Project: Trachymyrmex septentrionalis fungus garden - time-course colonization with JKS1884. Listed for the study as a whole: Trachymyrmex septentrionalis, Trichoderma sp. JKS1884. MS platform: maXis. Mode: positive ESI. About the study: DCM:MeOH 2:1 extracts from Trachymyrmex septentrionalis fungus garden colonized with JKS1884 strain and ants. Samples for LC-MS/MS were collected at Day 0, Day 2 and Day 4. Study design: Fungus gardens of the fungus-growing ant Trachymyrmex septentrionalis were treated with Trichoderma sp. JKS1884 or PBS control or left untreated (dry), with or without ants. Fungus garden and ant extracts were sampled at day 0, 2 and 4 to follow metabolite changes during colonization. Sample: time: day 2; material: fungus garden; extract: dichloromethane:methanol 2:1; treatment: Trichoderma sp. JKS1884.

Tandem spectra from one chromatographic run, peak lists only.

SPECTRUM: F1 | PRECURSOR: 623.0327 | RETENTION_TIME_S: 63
  peak_mz Rel. Int.
  269.937         4
  289.944         5
  290.927         4
  329.958         4
  331.953         9
  351.960         7
  353.956         4
  373.965         4
  393.971        19
  395.967         4
  413.977        13
  415.972        12
  455.988        19
  457.984         5
  475.994        21
  477.990        34
  478.988         4
  540.007        92
  541.009        12
  558.018        29
  623.033       100

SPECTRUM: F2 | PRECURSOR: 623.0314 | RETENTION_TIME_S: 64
  peak_mz Rel. Int.
  269.938         4
  287.949         4
  289.944         6
  290.930         4
  331.952        10
  333.948         4
  351.961         8
  353.954         4
  373.965         4
  393.970        20
  413.976        13
  415.971        13
  455.987        20
  457.983         6
  475.992        21
  477.989        38
  478.984         5
  540.006        97
  541.010        11
  558.017        35
  559.019         4
  623.032       100

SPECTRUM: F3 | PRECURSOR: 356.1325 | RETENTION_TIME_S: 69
  peak_mz Rel. Int.
  111.084         5
  115.046        14
  117.065        11
  120.089         6
  129.067         8
  130.068        13
  132.083       100
  133.052        45
  133.089         8
  141.061         5
  151.092         6
  156.079         8
  166.092         5
  169.132         6
  171.017         5
  178.090        14
  181.089         5
  196.148         6
  197.130        10
  213.100        16
  225.144         5
  227.109         7
  233.078         5
  256.968         6
  265.134         7
  270.127         5
  292.124         7
  310.131         7

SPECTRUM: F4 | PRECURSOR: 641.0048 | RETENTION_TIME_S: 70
  peak_mz Rel. Int.
  143.122         7
  211.083         7
  280.245         7
  308.084         8
  312.159         7
  331.170         7
  331.952         7
  352.067         7
  353.136         6
  369.106         7
  393.969         7
  394.948         7
  419.080         7
  542.203         7
  543.071         8
  581.975        11
  582.009         8
  599.960         6
  601.972         8
  602.027       100
  603.027        22
  641.000        11

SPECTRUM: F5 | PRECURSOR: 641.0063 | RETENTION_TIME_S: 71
  peak_mz Rel. Int.
  201.139        11
  253.109        14
  259.051        13
  262.118        14
  268.146        14
  275.124        10
  286.110        12
  331.010        11
  409.218        11
  420.147        10
  455.761         9
  499.173         9
  518.001        10
  582.022        14
  601.960        10
  602.023       100
  603.019        32
  604.027        11
  624.988         9
  641.006         9

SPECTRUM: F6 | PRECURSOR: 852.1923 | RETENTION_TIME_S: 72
  peak_mz Rel. Int.
  116.074        12
  132.104         4
  168.042         3
  185.168         4
  215.150         2
  229.059         2
  229.104         3
  229.157        58
  230.160         3
  231.171       100
  232.174        29
  313.085         2
  343.015         2
  431.153         3
  455.193         2
  520.001         2
  540.024         3
  590.628         3
  622.028        76
  622.959         2
  623.029         7
  624.050         3
  629.125         3
  644.020         3
  654.986         3

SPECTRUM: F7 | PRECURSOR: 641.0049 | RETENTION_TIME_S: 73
  peak_mz Rel. Int.
  222.123         7
  252.127         5
  295.109         5
  324.898         6
  331.111         6
  331.981         5
  371.986         5
  393.952         6
  433.113         7
  437.117         7
  458.207         6
  465.076         8
  495.976         6
  507.144         5
  539.992         9
  562.013         6
  581.969         5
  602.025       100
  603.027         7
  622.026         6
  641.006         8

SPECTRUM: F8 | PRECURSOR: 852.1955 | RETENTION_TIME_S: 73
  peak_mz Rel. Int.
  116.076        23
  132.104        11
  172.876         3
  185.171         8
  228.129         3
  229.158        27
  230.075         3
  230.164         7
  231.171       100
  232.172         6
  256.064         3
  341.115         3
  351.052         3
  367.187         3
  534.041         3
  538.035         3
  540.013         3
  618.734         4
  622.030        73
  623.026        10
  644.015         5
  655.069         3
  680.825         3
  690.067         3
  769.945         3
  797.265         3

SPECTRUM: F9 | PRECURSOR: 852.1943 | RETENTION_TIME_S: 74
  peak_mz Rel. Int.
  116.071        13
  132.110        12
  187.144         8
  201.164         7
  229.153        86
  230.138         7
  231.170       100
  232.059         9
  232.175        10
  233.152         6
  233.189         8
  254.995         7
  285.163         5
  318.112         5
  440.168         7
  502.161         6
  536.230         5
  559.234         7
  579.258         6
  582.000         6
  622.027        96
  623.043        19
  691.018         7
  807.995         7

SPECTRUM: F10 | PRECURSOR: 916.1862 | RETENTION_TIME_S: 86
  peak_mz Rel. Int.
  136.078       100
  137.080        19
  207.100         5
  236.126         7
  249.188         5
  250.154         5
  263.048         7
  278.137         8
  291.159         6
  292.166         7
  292.905         5
  293.132         6
  293.171        31
  294.135         5
  295.116         8
  295.165        92
  296.166        17
  297.165         8
  331.222         7
  365.187         5
  463.201         5
  545.155         6
  559.567         5
  621.977         6
  622.027        28
  623.031        10
  645.019         6
  673.057         6

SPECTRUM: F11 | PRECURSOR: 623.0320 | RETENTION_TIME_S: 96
  peak_mz Rel. Int.
  269.937         4
  287.946         4
  289.943         8
  291.937         5
  329.960         4
  331.954        12
  351.960         9
  353.955         5
  373.964         4
  393.969        24
  395.963         5
  413.976        16
  415.972        14
  455.986        21
  457.983         7
  475.993        26
  477.988        43
  478.989         6
  540.005       100
  541.011        12
  558.017        35
  559.020         4
  623.032        98

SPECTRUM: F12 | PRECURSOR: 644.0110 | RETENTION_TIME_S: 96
  peak_mz Rel. Int.
  120.075         6
  200.139         5
  281.028         6
  298.098         6
  302.944         5
  309.950         5
  314.980         6
  315.169         6
  330.959         5
  330.999         7
  334.933         5
  356.112         7
  366.180         6
  371.116         5
  445.145         6
  469.165         6
  509.935         5
  517.993        10
  561.227         5
  582.015         9
  602.027        70
  603.030        11
  622.017        10
  626.249         5
  637.983         8
  639.964         5
  640.994         6
  644.008       100

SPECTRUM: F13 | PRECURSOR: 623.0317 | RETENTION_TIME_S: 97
  peak_mz Rel. Int.
  269.936         5
  287.948         4
  289.943         7
  290.928         5
  291.939         5
  329.956         4
  331.953        10
  333.951         4
  351.959         9
  353.955         5
  373.961         4
  393.970        22
  413.976        15
  415.971        16
  455.986        20
  457.983         7
  475.993        25
  477.988        41
  478.991         4
  540.006       100
  541.008        14
  558.016        38
  559.019         4
  623.032       100

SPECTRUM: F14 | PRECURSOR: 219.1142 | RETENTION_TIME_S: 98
  peak_mz Rel. Int.
  114.108         4
  131.982         3
  135.058         3
  146.098         3
  148.038        11
  149.115         4
  150.054         3
  156.087         5
  163.054         6
  175.115         3
  177.036         4
  180.022         4
  190.086         3
  219.114       100

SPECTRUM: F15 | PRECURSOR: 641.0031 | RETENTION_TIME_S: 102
  peak_mz Rel. Int.
  138.989         6
  209.096         7
  226.006         9
  240.148         6
  289.103         6
  299.110         7
  301.124         8
  319.168         6
  359.065         8
  393.978         9
  399.177         6
  414.952         7
  431.126         7
  442.826         6
  455.976         7
  538.004         6
  539.994        24
  573.163         7
  582.016        12
  602.022       100
  603.025        29
  604.030         7
  622.032        13
  637.993        11
  641.000        30

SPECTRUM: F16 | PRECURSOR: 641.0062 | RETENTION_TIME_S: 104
  peak_mz Rel. Int.
  132.107         7
  209.092         7
  283.093         6
  327.172         6
  332.223         6
  338.001         9
  344.121         6
  405.367         7
  410.225         8
  458.105         6
  540.005        17
  541.999         6
  558.025         6
  579.234         6
  582.021         6
  602.025       100

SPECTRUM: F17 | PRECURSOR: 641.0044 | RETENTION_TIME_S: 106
  peak_mz Rel. Int.
  131.093         8
  133.987         5
  139.042         5
  173.971         7
  270.919         5
  289.136         5
  298.985         9
  395.083         5
  518.005         8
  531.110         5
  582.003         8
  601.925         5
  602.018       100
  603.026        13
  620.205         5
  622.067         6
  640.999         9

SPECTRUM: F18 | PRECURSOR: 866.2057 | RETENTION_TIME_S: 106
  peak_mz Rel. Int.
  227.168         5
  241.066         4
  243.078         5
  244.107         6
  245.186       100
  246.192        29
  248.136         4
  249.119         8
  309.138         4
  324.114         5
  528.136         4
  554.910         5
  622.026        33
  623.058         4
  628.934         4
  644.040         5
  704.066         4
  766.270         5

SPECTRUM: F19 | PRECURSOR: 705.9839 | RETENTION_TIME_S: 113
  peak_mz Rel. Int.
  138.030         6
  204.096         8
  209.074         6
  210.002         6
  364.081         6
  370.100         5
  403.120         6
  437.067         5
  441.079         5
  458.165         7
  557.296         5
  582.009         5
  593.981         6
  602.025        59
  619.882         6
  622.018         9
  631.467         5
  644.013       100
  645.010        11
  646.014         6
  657.977         8
  665.977         7
  668.020         7
  684.009         5
  685.966        14
  705.977        32

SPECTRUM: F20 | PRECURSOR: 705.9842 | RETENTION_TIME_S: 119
  peak_mz Rel. Int.
  195.018         5
  294.951         6
  323.193         8
  366.007         6
  379.195         6
  405.086         8
  418.003         6
  434.519         6
  453.322         6
  455.975         8
  465.900         5
  516.681         5
  518.023         6
  523.612         7
  544.915         5
  582.020         5
  602.027        80
  603.017        14
  637.986         7
  643.898         9
  643.945         7
  644.012       100
  645.015        30
  680.985         6
  684.032         6
  685.975        11
  703.986         5
  705.988        42

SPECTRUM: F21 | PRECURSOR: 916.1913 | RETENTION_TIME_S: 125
  peak_mz Rel. Int.
  121.069         2
  132.105         4
  136.049         3
  136.078       100
  137.082         8
  249.157         6
  251.148         2
  277.160         2
  278.139        13
  291.145         2
  293.101         3
  293.169        20
  294.161         4
  295.021         3
  295.165        85
  296.171         9
  364.086         3
  622.034        30
  623.042         3
  644.006         7
  698.513         3
  775.607         2
  797.279         2

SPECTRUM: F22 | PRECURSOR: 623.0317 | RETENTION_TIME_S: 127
  peak_mz Rel. Int.
  269.938         5
  287.948         5
  289.943         8
  290.928         4
  291.938         4
  329.958         4
  331.954        13
  333.949         4
  351.960         9
  353.958         5
  373.965         4
  393.970        24
  395.966         5
  413.976        16
  415.972        14
  455.988        19
  457.983         7
  475.993        25
  477.988        38
  478.989         4
  540.006       100
  541.008        11
  558.016        34
  559.017         5
  623.032        95

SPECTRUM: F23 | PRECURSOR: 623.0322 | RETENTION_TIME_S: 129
  peak_mz Rel. Int.
  269.938         5
  287.949         4
  289.944         7
  290.928         4
  291.939         4
  309.951         4
  311.949         4
  329.958         4
  331.954        12
  333.948         4
  351.959         9
  353.954         4
  393.969        25
  395.966         5
  413.975        15
  415.971        14
  455.987        19
  457.981         7
  475.993        24
  477.989        40
  478.989         4
  540.005       100
  541.008        11
  558.016        32
  559.017         4
  623.032        94

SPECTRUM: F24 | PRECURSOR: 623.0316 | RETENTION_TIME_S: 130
  peak_mz Rel. Int.
  269.938         5
  287.948         5
  289.943         7
  290.928         4
  291.939         4
  309.950         4
  329.957         4
  331.953        12
  333.948         5
  351.960         9
  352.943         3
  353.955         5
  373.962         4
  393.970        22
  395.964         3
  413.976        17
  415.972        14
  455.987        19
  457.983         6
  475.993        24
  477.989        37
  478.991         4
  540.005       100
  541.007        12
  558.017        32
  559.021         4
  623.031        90

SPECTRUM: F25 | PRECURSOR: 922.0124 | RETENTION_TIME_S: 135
  peak_mz Rel. Int.
  204.064         3
  247.121         3
  265.944         2
  274.063         2
  282.040         3
  287.145         4
  298.076         2
  300.141         3
  301.037         3
  301.075        13
  411.171         4
  454.923         3
  570.155         3
  572.058         3
  622.035         3
  668.016         2
  865.128         4
  908.065         2
  920.238         2
  922.011       100

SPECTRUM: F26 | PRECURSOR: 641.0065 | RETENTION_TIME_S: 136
  peak_mz Rel. Int.
  159.078         6
  165.118         5
  213.123        18
  227.096         7
  264.122         6
  267.117         5
  275.129         5
  289.137         5
  290.927         6
  302.069         8
  316.006         5
  330.158         5
  353.061         5
  388.136         6
  477.166         5
  517.998         9
  540.037         6
  557.145         5
  602.018       100
  603.026        20
  641.010         6

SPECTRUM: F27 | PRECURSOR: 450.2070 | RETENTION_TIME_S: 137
  peak_mz Rel. Int.
   96.050        10
   98.064         9
  107.088         7
  114.059         7
  117.080         8
  124.042        13
  125.106        11
  133.052        45
  142.052         9
  144.106        80
  181.135        11
  190.071         8
  198.106         8
  208.083         9
  209.129       100
  210.129        16
  213.090         8
  214.090         7
  238.123        10
  243.140         8
  255.134        33
  256.083        18
  256.139        15
  300.153        24
  332.140         8
  415.166        14
  416.168        14
  432.196        15

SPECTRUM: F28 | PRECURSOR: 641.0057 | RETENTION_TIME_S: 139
  peak_mz Rel. Int.
  138.067         6
  159.121         5
  164.961         5
  191.961         6
  207.153         8
  213.126         6
  234.063         5
  237.140         6
  254.918         5
  263.087         5
  302.084         5
  325.195         5
  327.163         5
  354.130         6
  394.029         7
  427.186         5
  454.523         5
  517.952         6
  526.265         5
  540.012        13
  562.013        10
  582.013         9
  602.021       100
  603.030         7
  605.051         6
  622.035         5
  637.970        12
  641.003        23

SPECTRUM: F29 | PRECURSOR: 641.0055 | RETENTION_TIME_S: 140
  peak_mz Rel. Int.
  125.995         4
  142.943         4
  181.130         5
  200.109         5
  213.127         7
  225.122         4
  235.137         4
  261.106         5
  262.170         4
  280.107         5
  301.075         5
  308.999         4
  341.168         5
  362.944         4
  363.173         5
  411.188         4
  428.043         4
  435.995         4
  437.965         4
  456.985         6
  469.945         5
  482.137         4
  503.008         6
  516.234         5
  521.574         6
  549.259         6
  602.024       100
  603.039         7

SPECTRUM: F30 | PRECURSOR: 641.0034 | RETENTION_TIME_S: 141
  peak_mz Rel. Int.
  173.123         8
  190.096         9
  213.120        13
  230.120         9
  245.188        11
  250.930         7
  279.097         7
  282.127         7
  288.130         7
  301.060         8
  307.080         9
  343.149         9
  363.197         7
  380.209         8
  417.166         7
  435.053         7
  454.197         7
  455.118         9
  502.192         7
  527.268         8
  540.019        10
  581.955         8
  589.169         7
  601.956        11
  602.024       100
  603.062        12
  622.018        10
  625.302         9
